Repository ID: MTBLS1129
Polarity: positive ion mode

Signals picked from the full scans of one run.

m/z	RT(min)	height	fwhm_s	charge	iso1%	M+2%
715.947	4.04	1.2e4	2	2	108	-
577.957	4.04	1.0e4	2	-	-	-
716.702	4.04	7.8e3	2	-	-	-
950.571	4.04	7.7e3	2	-	-	-
717.940	4.04	6.8e3	2	2	91	-
948.583	4.04	6.1e3	2	3	166	-
573.950	4.04	6.0e3	2	-	-	-
578.953	4.04	5.7e3	2	-	-	-
574.351	4.04	5.5e3	2	-	-	-
952.222	4.04	3.8e3	1	-	-	-
728.449	4.05	1.9e4	2	1	36	-
585.172	4.05	1.8e4	2	-	-	-
587.155	4.05	1.6e4	2	-	-	-
726.957	4.05	1.4e4	2	2	119	-
586.766	4.05	1.3e4	2	-	-	-
728.197	4.05	1.3e4	2	2	113	-
585.775	4.05	1.0e4	2	-	-	-
729.688	4.05	9.5e3	2	-	-	-
587.759	4.05	9.1e3	2	-	-	-
582.957	4.05	8.3e3	2	-	-	-
728.947	4.05	7.8e3	2	2	87	-
963.262	4.05	7.6e3	2	3	134	-
582.758	4.05	7.2e3	1	-	-	-
582.166	4.05	6.8e3	1	-	-	-
964.909	4.05	6.5e3	2	3	126	-
722.948	4.05	6.2e3	2	-	-	-
588.136	4.05	5.8e3	2	-	-	-
588.539	4.05	5.6e3	2	-	-	-
586.963	4.05	4.8e3	2	-	-	-
589.337	4.05	3.7e3	2	-	-	-
219.899	4.05	3.5e3	3	-	-	-
808.576	4.05	3.0e3	3	-	-	-
721.420	4.05	2.3e3	1	-	-	-
596.362	4.05	1.9e4	2	-	-	-
595.571	4.05	1.7e4	2	-	-	-
594.579	4.05	1.3e4	2	-	-	-
590.769	4.05	9.8e3	2	-	-	-
588.349	4.05	7.8e3	2	-	-	-
597.343	4.05	6.8e3	2	-	-	-
591.963	4.05	6.7e3	2	-	-	-
595.767	4.05	5.2e3	2	-	-	-
585.964	4.05	4.5e3	1	-	-	-
966.896	4.05	3.3e3	1	-	-	-
595.961	4.06	1.8e4	2	-	-	-
739.202	4.06	1.4e4	2	2	117	-
737.960	4.06	1.4e4	2	2	128	-
979.920	4.06	1.1e4	2	-	-	-
597.147	4.06	9.7e3	1	-	-	-
740.693	4.06	9.5e3	2	-	-	-
596.562	4.06	9.1e3	2	-	-	-
738.713	4.06	9.0e3	2	-	-	-
980.253	4.06	8.7e3	2	-	-	-
591.759	4.06	8.4e3	2	-	-	-
977.937	4.06	8.0e3	2	3	177	-
596.944	4.06	7.1e3	2	1	36	-
591.563	4.06	5.9e3	1	-	-	-
980.589	4.06	5.0e3	2	-	-	-
594.773	4.06	4.9e3	2	-	-	-
605.548	4.06	4.6e3	2	-	-	-
981.572	4.06	4.4e3	2	-	-	-
607.362	4.06	3.6e3	2	-	-	-
600.143	4.06	3.5e3	1	-	-	-
981.909	4.06	3.4e3	2	-	-	-
499.631	4.06	3.3e3	2	-	-	-
597.542	4.06	3.3e3	1	-	-	-
741.929	4.06	3.0e3	1	-	-	-
604.374	4.06	1.8e4	2	-	-	-
750.210	4.06	1.7e4	2	-	-	-
748.968	4.06	1.5e4	2	2	127	-
603.386	4.06	1.5e4	2	-	-	-
751.702	4.06	1.2e4	2	-	-	-
605.960	4.06	1.1e4	2	-	-	-
605.368	4.06	9.6e3	2	-	-	-
994.263	4.06	8.4e3	2	3	143	-
507.143	4.06	6.9e3	2	-	-	-
599.372	4.06	6.8e3	1	-	-	-
605.748	4.06	6.6e3	2	-	-	-
606.150	4.06	6.5e3	2	-	-	-
996.248	4.06	6.1e3	1	-	-	-
506.145	4.06	5.6e3	2	-	-	-
996.587	4.06	5.0e3	1	-	-	-
744.959	4.06	4.9e3	2	-	-	-
601.345	4.06	4.6e3	2	-	-	-
608.951	4.06	4.3e3	1	-	-	-
606.350	4.06	4.2e3	2	-	-	-
507.969	4.06	3.9e3	1	-	-	-
218.974	4.06	3.6e3	3	-	-	-
504.309	4.06	3.5e3	2	-	-	-
612.190	4.07	1.9e4	2	-	-	-
608.378	4.07	1.3e4	2	-	-	-
762.703	4.07	1.1e4	2	-	-	-
992.607	4.07	1.1e4	2	3	134	-
513.655	4.07	1.0e4	2	-	-	-
762.456	4.07	9.4e3	2	-	-	-
613.378	4.07	8.4e3	1	-	-	-
616.758	4.07	5.9e3	2	-	-	-
626.362	4.07	5.8e3	2	-	-	-
617.759	4.07	5.7e3	2	-	-	-
755.968	4.07	4.9e3	1	-	-	-
610.151	4.07	4.9e3	1	-	-	-
